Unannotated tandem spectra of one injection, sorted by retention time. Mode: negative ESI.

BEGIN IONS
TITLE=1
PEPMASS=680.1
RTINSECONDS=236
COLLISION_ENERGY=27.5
661.7 7
669.3 100
END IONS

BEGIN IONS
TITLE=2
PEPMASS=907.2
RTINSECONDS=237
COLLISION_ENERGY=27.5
349.3 7
788.8 5
796.9 6
803.9 4
866.4 8
870.0 4
872.0 3
875.0 6
876.4 11
877.2 6
880.3 4
881.2 8
882.7 32
885.0 4
885.9 16
887.1 33
891.2 100
892.3 42
893.1 17
895.1 11
896.9 51
897.6 34
END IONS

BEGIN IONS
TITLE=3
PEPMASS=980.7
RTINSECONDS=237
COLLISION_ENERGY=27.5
721.7 26
742.4 14
743.4 5
748.5 5
750.1 17
750.9 6
757.1 75
758.0 14
776.4 12
784.4 9
785.6 100
786.6 11
834.2 17
835.0 6
843.0 14
843.6 9
880.6 21
903.1 9
916.0 5
962.3 8
963.3 8
971.7 6
END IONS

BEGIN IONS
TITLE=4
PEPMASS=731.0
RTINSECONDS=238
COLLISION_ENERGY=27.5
349.3 5
432.4 4
618.4 5
630.5 4
668.1 14
668.8 11
671.6 11
675.7 100
676.6 12
712.5 4
714.5 5
715.8 11
719.4 14
END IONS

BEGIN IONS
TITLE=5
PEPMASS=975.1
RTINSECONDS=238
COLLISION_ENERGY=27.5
349.2 7
832.4 3
875.9 5
884.8 4
886.0 3
901.4 5
931.0 4
934.1 4
948.9 13
952.8 28
953.8 13
955.0 51
956.8 5
958.2 14
958.9 100
959.7 44
962.3 4
963.1 14
964.9 70
END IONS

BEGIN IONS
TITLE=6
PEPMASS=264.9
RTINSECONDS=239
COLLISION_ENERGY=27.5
93.0 11
109.0 100
109.9 4
170.9 11
178.0 11
179.1 14
193.1 4
206.6 7
216.2 4
218.3 5
220.8 18
238.1 4
244.1 18
246.0 29
247.0 13
265.2 6
END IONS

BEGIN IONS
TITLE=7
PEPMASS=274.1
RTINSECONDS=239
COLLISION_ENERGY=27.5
200.2 4
230.1 100
231.2 9
END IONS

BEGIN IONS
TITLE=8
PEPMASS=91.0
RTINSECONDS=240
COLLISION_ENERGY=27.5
59.0 5
70.9 6
88.9 5
91.0 100
END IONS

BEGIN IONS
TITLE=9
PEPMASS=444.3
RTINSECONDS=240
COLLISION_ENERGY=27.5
128.1 11
145.9 15
181.1 12
225.0 19
271.3 3
304.1 4
314.2 51
315.2 59
316.2 10
356.2 8
382.2 9
400.3 100
401.3 22
425.1 5
426.2 100
427.2 28
END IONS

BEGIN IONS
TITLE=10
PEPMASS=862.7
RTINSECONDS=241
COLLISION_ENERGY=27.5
472.5 4
487.3 14
765.8 12
766.6 9
770.3 4
788.2 12
803.8 7
808.3 4
812.4 11
817.5 12
818.5 100
830.1 4
836.0 5
836.6 5
839.4 8
840.7 11
842.0 4
844.3 7
845.0 15
850.7 19
END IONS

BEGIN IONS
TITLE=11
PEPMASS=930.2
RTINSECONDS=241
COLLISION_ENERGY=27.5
472.5 10
487.2 29
488.0 7
496.4 8
837.9 11
843.4 19
876.3 11
880.1 33
880.8 8
886.0 100
886.7 55
889.6 61
890.6 14
906.5 11
908.0 10
908.7 10
909.8 8
912.3 35
913.1 24
914.2 13
918.4 13
919.0 13
END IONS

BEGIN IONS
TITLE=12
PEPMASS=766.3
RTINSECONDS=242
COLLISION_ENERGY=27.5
687.3 16
697.4 15
707.4 5
719.9 4
722.0 12
725.7 46
726.4 16
729.5 9
730.3 6
731.7 8
735.7 49
739.9 9
741.7 67
742.5 4
745.4 45
746.4 32
748.4 4
750.2 28
751.7 100
752.5 18
754.5 7
756.2 61
END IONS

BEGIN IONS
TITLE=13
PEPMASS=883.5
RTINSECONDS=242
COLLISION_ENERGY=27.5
536.4 3
632.6 4
673.5 6
708.4 3
752.5 100
753.5 42
END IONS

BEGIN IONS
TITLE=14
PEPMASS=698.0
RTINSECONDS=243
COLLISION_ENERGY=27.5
487.4 9
660.3 13
664.5 100
665.2 9
684.6 8
685.5 4
END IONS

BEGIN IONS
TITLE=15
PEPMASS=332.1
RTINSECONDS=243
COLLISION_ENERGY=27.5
120.0 3
167.1 5
211.1 11
245.0 100
246.2 4
END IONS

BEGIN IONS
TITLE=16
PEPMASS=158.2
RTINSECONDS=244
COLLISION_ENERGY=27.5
158.2 100
END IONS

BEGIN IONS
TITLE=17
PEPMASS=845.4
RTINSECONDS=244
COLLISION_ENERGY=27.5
769.8 6
770.7 7
773.5 9
778.0 24
782.5 16
785.6 15
790.0 13
790.9 6
813.9 11
818.0 29
819.1 7
821.2 10
824.1 12
825.1 26
826.0 33
827.2 7
828.8 81
829.6 26
830.6 49
831.9 7
833.2 100
834.0 6
END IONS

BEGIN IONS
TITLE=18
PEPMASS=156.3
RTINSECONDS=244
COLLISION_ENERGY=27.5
85.0 1
111.0 1
112.9 1
128.0 1
137.1 1
139.0 1
142.1 1
156.3 100
END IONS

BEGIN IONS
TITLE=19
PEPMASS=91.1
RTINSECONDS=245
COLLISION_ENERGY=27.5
59.0 4
70.9 8
88.9 4
90.9 100
END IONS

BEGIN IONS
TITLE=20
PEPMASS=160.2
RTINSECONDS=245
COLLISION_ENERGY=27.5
159.0 100
160.1 15
END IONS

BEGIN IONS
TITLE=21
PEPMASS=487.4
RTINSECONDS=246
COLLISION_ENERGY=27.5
167.0 26
189.0 15
221.7 7
324.2 37
347.0 6
357.0 10
359.2 7
369.1 16
395.4 11
416.2 8
421.3 9
425.0 9
442.4 14
443.2 50
454.4 9
455.4 17
459.4 9
468.1 24
469.2 100
470.3 40
471.4 14
475.3 10
END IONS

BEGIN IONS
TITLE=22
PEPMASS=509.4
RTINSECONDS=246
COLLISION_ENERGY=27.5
389.4 35
390.3 9
447.2 3
473.2 11
474.3 4
491.2 100
492.3 34
END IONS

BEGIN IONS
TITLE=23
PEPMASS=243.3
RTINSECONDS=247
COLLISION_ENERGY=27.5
78.9 100
225.1 4
END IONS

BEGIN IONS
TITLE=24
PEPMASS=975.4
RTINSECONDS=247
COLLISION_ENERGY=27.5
487.3 100
567.2 36
END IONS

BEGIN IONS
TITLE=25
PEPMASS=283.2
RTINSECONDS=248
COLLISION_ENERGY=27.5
221.1 100
222.3 10
265.1 67
266.3 7
END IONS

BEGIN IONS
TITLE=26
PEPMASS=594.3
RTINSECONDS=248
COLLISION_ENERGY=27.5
496.3 53
497.4 18
514.3 35
515.4 13
576.3 100
577.3 26
END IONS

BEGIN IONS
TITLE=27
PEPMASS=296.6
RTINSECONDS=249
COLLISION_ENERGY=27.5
199.9 100
200.9 12
222.1 24
253.2 3
277.1 4
278.1 4
279.4 4
281.1 9
END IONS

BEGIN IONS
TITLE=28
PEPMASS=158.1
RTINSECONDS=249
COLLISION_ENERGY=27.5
97.0 1
111.8 3
113.0 2
138.9 1
158.2 100
END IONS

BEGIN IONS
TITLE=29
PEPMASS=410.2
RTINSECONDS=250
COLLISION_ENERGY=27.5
128.0 19
281.2 88
282.2 13
366.1 15
367.2 4
392.3 100
393.3 15
END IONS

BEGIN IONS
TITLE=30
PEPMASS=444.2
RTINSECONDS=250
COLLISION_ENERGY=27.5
128.0 37
146.0 30
271.2 24
314.4 25
315.1 55
316.2 7
354.2 8
382.1 5
400.2 61
401.3 10
426.2 100
427.3 16
END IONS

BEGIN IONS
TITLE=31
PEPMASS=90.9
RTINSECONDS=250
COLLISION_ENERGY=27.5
58.9 6
61.0 1
71.0 7
89.0 4
90.9 100
END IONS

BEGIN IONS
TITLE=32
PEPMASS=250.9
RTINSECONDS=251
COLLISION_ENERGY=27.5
78.9 28
96.8 100
179.1 6
179.7 3
205.3 11
206.5 51
207.3 12
208.2 13
221.6 5
233.0 15
235.2 4
250.8 3
END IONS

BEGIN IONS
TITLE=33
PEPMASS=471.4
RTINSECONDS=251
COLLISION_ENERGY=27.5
339.3 12
352.3 33
353.4 10
356.3 23
357.4 11
378.4 5
396.4 100
397.4 18
409.4 45
410.3 9
414.4 8
427.3 40
428.3 14
453.3 36
454.3 9
END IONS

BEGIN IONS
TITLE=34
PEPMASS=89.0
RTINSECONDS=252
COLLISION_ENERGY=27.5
88.0 6
89.0 100
END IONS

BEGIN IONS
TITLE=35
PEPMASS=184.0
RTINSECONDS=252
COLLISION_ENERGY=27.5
88.9 74
93.7 7
98.8 8
101.1 20
102.0 7
110.9 6
112.1 5
119.7 5
121.0 5
123.2 10
124.1 6
125.2 5
139.0 100
140.1 5
141.2 10
142.9 7
153.1 7
155.0 8
164.1 7
165.0 73
166.1 19
167.0 5
END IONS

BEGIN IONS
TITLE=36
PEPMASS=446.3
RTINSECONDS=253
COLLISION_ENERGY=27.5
128.0 31
146.0 11
272.3 3
273.2 23
274.1 4
317.0 19
318.0 4
384.2 5
385.2 3
401.4 6
402.3 54
403.3 12
407.0 4
427.5 13
428.2 100
429.3 27
END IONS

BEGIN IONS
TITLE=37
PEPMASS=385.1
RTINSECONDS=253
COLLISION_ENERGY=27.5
305.1 100
306.2 16
END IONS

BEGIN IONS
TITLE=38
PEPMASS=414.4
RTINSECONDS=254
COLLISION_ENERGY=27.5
277.2 12
295.2 3
321.2 15
334.3 5
339.3 83
340.3 17
352.3 53
353.4 15
355.1 5
357.2 13
370.3 48
371.3 9
378.2 5
396.2 100
397.2 26
END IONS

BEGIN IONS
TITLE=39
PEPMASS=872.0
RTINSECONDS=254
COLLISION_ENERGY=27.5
734.0 6
772.0 42
772.9 11
782.3 29
788.0 13
788.6 6
791.9 13
798.1 17
817.4 10
827.5 8
845.6 51
846.5 24
847.6 8
849.5 20
850.4 18
851.5 29
852.2 24
852.9 12
855.8 100
856.9 9
861.7 64
862.8 11
END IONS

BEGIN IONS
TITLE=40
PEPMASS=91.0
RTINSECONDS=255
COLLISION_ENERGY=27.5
59.1 5
70.9 6
88.9 3
90.9 100
END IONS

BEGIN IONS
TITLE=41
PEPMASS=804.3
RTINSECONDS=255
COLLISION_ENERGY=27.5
725.3 15
729.4 5
735.2 13
745.0 4
749.6 4
763.5 48
764.3 9
767.4 13
769.6 5
773.5 50
774.4 12
777.9 7
779.4 54
780.2 7
782.5 4
783.5 38
784.4 19
787.9 20
789.3 100
790.1 14
792.8 4
793.9 37
END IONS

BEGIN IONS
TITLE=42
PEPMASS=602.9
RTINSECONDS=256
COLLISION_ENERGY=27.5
591.9 100
END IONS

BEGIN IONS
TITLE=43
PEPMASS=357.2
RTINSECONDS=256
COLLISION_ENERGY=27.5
277.3 12
312.5 4
321.3 24
322.3 5
339.2 100
340.3 22
END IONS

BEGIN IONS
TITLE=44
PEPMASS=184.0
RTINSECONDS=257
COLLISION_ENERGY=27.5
56.9 4
89.1 35
92.3 5
93.1 9
97.2 3
101.0 15
113.0 5
121.0 6
123.2 4
125.1 4
135.0 4
138.9 100
140.1 6
141.1 13
153.1 11
155.0 11
165.0 57
166.0 14
167.1 6
168.1 4
END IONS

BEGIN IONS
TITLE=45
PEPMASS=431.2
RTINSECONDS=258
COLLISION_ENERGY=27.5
160.0 100
161.0 18
161.8 5
243.9 6
288.2 19
303.4 4
304.1 39
355.4 4
373.3 3
386.4 7
387.1 8
388.1 9
398.1 5
400.3 5
410.3 4
412.2 8
413.0 6
414.1 4
END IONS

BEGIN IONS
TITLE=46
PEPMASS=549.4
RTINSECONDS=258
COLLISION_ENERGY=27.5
463.4 100
464.4 25
487.4 66
488.5 19
531.4 56
532.4 13
END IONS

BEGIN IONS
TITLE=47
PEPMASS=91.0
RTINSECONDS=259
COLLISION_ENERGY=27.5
59.0 4
70.9 9
89.0 3
90.9 100
END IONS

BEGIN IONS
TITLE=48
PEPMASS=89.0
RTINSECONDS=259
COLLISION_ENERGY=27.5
89.0 100
END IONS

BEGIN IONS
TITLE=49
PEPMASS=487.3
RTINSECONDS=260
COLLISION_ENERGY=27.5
345.3 36
361.3 100
383.2 33
384.1 19
398.3 16
413.3 10
418.2 11
419.0 10
424.3 14
426.3 25
428.3 16
441.6 12
442.6 45
444.3 25
456.2 10
461.0 10
464.3 10
468.3 31
469.4 28
470.2 14
471.3 15
485.5 10
END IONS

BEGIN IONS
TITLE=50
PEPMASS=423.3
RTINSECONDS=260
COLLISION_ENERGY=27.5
154.0 88
155.1 9
167.0 31
266.2 12
316.4 9
339.0 11
342.2 10
361.3 16
363.9 8
365.1 13
376.1 10
378.1 81
379.0 18
380.1 11
390.3 15
392.0 10
393.8 10
404.1 30
405.2 100
406.1 23
407.2 26
421.2 7
END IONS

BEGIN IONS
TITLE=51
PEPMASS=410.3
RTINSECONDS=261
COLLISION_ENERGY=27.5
127.9 43
146.0 8
252.1 5
281.1 100
282.2 21
323.3 4
365.3 9
366.3 17
367.4 8
391.3 3
392.3 10
END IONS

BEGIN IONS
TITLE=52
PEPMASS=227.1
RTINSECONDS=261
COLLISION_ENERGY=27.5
82.7 3
154.2 3
165.3 6
167.1 55
168.1 6
169.0 7
178.9 11
180.9 10
182.1 12
183.1 48
184.1 100
185.2 15
195.0 4
198.9 6
205.8 5
209.1 17
209.9 5
211.9 12
227.1 35
END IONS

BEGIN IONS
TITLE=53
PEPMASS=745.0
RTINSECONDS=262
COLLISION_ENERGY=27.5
697.0 3
700.2 5
703.7 5
710.4 5
729.2 8
735.1 100
735.8 25
END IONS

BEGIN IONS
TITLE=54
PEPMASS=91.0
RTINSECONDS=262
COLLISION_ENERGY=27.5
59.0 4
70.9 9
88.9 5
90.9 100
END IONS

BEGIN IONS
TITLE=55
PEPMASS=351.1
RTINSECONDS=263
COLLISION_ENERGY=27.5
113.0 53
119.0 34
131.0 14
143.0 24
161.0 33
179.0 88
189.2 28
223.2 8
233.0 13
245.2 12
251.1 20
289.2 21
290.3 18
291.1 8
306.7 10
307.3 30
310.9 8
315.4 14
318.1 9
321.5 11
333.2 100
334.2 10
END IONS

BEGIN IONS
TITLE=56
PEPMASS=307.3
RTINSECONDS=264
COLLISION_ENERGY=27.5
233.1 4
245.2 3
257.2 5
259.2 100
260.2 19
261.2 90
262.2 21
263.2 4
279.0 9
289.2 8
END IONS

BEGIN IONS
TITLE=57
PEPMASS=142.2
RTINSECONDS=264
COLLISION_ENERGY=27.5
70.9 3
97.0 1
98.9 2
100.8 2
102.1 1
102.9 1
113.0 2
123.0 1
124.0 1
125.1 3
133.1 2
142.1 100
END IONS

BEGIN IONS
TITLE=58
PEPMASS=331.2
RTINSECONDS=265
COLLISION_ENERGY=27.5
161.9 41
162.9 3
189.2 8
243.1 30
244.3 5
253.1 3
269.2 67
270.3 13
287.2 100
288.3 23
313.3 42
314.3 9
END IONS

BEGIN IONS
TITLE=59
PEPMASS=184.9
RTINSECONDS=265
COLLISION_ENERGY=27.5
56.9 7
69.0 7
89.0 46
95.7 9
96.9 9
97.9 3
99.2 4
102.1 7
115.0 14
123.2 4
125.0 5
127.2 8
137.2 13
139.2 7
140.1 8
141.1 100
153.2 9
155.0 13
156.9 5
166.8 56
170.0 6
185.2 60
END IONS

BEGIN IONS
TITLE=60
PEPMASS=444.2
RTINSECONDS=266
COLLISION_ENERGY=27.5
128.0 47
146.1 82
147.0 3
253.2 5
271.1 31
272.1 3
314.6 23
315.3 60
316.2 11
323.5 4
338.2 6
354.3 4
357.2 4
382.3 4
396.3 4
399.4 10
400.3 45
401.3 13
411.1 4
425.3 21
426.2 100
427.2 70
END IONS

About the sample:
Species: Rattus norvegicus
MS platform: Thermo Q Exactive Orbitrap
Preparation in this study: Brain hemisphere flash frozen in liquid nitrogen; reversed phase ACE Excel 2 C18-PFP column (100 x 2.1 mm, 2 um); Thermo Q Exactive Orbitrap, positive and negative modes.
Run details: material: brain tissue; method: negative mode, reversed phase C18-PFP; chromatography: Reversed phase; ACE Excel 2 C18-PFP (100 x 2.1mm, 2um)
Study: Cocaine administration and withdrawal
